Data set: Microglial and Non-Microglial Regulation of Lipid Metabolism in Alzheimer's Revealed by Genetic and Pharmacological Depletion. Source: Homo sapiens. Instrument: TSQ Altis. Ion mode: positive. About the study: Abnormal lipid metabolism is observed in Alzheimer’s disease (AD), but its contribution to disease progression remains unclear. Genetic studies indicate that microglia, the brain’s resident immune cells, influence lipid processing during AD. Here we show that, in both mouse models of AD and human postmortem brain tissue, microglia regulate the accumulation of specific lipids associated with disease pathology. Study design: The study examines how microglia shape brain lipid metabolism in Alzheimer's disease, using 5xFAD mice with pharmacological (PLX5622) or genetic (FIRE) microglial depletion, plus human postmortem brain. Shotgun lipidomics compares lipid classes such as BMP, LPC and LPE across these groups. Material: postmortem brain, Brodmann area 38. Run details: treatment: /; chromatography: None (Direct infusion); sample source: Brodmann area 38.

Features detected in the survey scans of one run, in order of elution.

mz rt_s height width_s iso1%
893.0 404 2.5e5 12 -
663.9 404 2.5e5 7 -
698.2 404 2.4e5 12 -
829.1 405 2.6e5 9 -
943.4 405 2.4e5 10 -
962.3 406 2.6e5 8 -
881.4 406 2.5e5 6 -
965.0 406 2.4e5 11 -
984.1 406 2.1e5 4 -
971.9 406 2.1e5 6 -
954.9 406 1.8e5 14 -
885.4 407 2.6e5 9 -
926.7 407 2.5e5 23 -
937.0 407 2.4e5 5 89
879.1 407 2.3e5 24 -
873.3 408 2.6e5 6 -
919.3 409 2.4e5 15 -
868.2 409 2.3e5 21 -
875.9 409 2.3e5 9 -
916.2 410 1.8e5 6 -
880.1 412 2.6e5 6 -
699.8 412 2.4e5 6 -
901.3 412 1.7e5 4 -
981.1 414 2.1e5 11 -
969.3 415 2.3e5 35 -
994.0 416 2.0e5 3 -
